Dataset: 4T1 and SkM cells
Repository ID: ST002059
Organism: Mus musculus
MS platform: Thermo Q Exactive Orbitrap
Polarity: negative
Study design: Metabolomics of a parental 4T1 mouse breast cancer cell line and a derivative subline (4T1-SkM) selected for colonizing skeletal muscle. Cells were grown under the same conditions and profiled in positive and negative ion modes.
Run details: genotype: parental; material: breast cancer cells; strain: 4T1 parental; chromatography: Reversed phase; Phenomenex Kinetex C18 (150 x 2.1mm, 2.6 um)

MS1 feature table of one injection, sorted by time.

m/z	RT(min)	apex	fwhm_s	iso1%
209.154	1.84	4.5e4	2	-
297.065	1.84	3.7e4	6	-
276.058	1.84	3.5e4	7	-
126.904	1.84	3.0e4	14	-
253.093	1.84	2.7e4	9	-
313.115	1.84	2.2e4	10	-
184.915	1.84	2.1e4	17	-
329.234	1.84	2.0e4	2	-
487.149	1.84	1.9e4	3	-
311.080	1.84	1.7e4	3	-
422.313	1.84	1.5e4	3	-
349.073	1.84	1.1e4	7	-
347.226	1.84	1.0e4	2	-
445.149	1.84	8.7e3	2	-
139.075	1.84	7.4e3	5	-
290.197	1.85	7.3e4	2	-
261.026	1.85	3.0e4	6	-
91.029	1.85	2.7e4	4	-
304.213	1.85	2.2e4	2	-
197.118	1.85	2.0e4	8	-
116.070	1.85	1.6e4	14	-
343.071	1.85	1.5e4	9	-
268.086	1.85	9.8e3	4	-
355.194	1.85	9.6e3	2	-
200.137	1.85	9.2e3	4	-
309.153	1.85	5.7e4	2	-
223.028	1.85	3.6e4	3	-
162.099	1.85	1.1e4	10	-
325.166	1.85	1.0e4	4	-
177.091	1.86	9.6e4	2	-
211.046	1.86	6.9e4	2	-
225.062	1.86	6.4e4	2	-
241.181	1.86	1.9e4	7	-
134.024	1.86	1.7e4	2	-
126.055	1.86	7.8e3	3	-
125.060	1.86	6.5e3	2	-
359.066	1.87	7.0e4	9	-
365.140	1.87	4.7e4	2	-
182.988	1.87	4.5e4	3	-
193.086	1.87	4.3e4	2	-
269.176	1.87	2.0e4	5	-
250.116	1.87	2.0e4	9	-
228.994	1.87	1.3e4	3	-
540.331	1.87	1.1e4	5	-
271.155	1.87	8.3e3	4	-
371.226	1.87	8.0e3	15	-
275.169	1.88	4.7e4	2	-
114.935	1.88	4.4e4	10	-
270.208	1.88	1.9e4	2	-
291.145	1.88	1.9e4	2	-
417.232	1.88	1.4e4	10	-
478.294	1.88	1.1e4	5	-
112.039	1.88	1.1e4	8	-
291.200	1.88	9.9e3	3	-
612.331	1.88	8.5e3	2	-
152.977	1.88	7.7e3	8	-
148.906	1.88	7.7e4	5	-
323.169	1.88	4.3e4	2	27
284.107	1.88	2.9e4	7	-
538.315	1.88	2.7e4	3	-
284.104	1.88	2.6e4	8	-
257.176	1.88	2.3e4	2	-
385.150	1.88	2.2e4	2	-
334.260	1.88	1.8e4	10	-
125.899	1.88	1.7e4	3	-
204.110	1.88	1.6e4	8	-
304.036	1.88	1.6e4	3	-
238.102	1.88	1.3e4	9	-
132.867	1.88	1.2e4	10	-
361.062	1.88	9.8e3	5	-
306.033	1.88	9.7e3	3	-
183.077	1.88	9.7e3	2	-
289.184	1.88	9.3e3	6	-
305.160	1.88	9.3e3	4	-
167.836	1.88	9.0e3	3	-
287.186	1.88	8.7e3	5	-
171.047	1.88	8.2e3	8	-
552.331	1.88	8.2e3	2	-
169.833	1.88	8.0e3	4	-
529.278	1.88	7.4e3	5	-
100.039	1.88	7.3e3	4	-
379.156	1.89	7.6e4	2	-
279.164	1.89	7.3e4	2	-
353.233	1.89	5.6e4	2	-
183.010	1.89	4.3e4	4	-
435.242	1.89	1.3e4	9	-
151.039	1.90	7.4e4	2	-
449.130	1.90	2.5e4	6	-
329.197	1.90	1.8e4	3	-
238.097	1.90	1.8e4	8	-
255.196	1.90	1.6e4	5	-
360.067	1.90	1.3e4	6	-
215.128	1.90	1.3e4	3	-
522.283	1.90	1.2e4	2	-
319.195	1.90	6.5e3	10	-
377.199	1.90	6.5e3	3	-
385.181	1.90	5.5e3	4	-
297.120	1.90	9.7e4	8	9
199.133	1.90	9.4e4	7	-
148.906	1.90	7.2e4	4	-
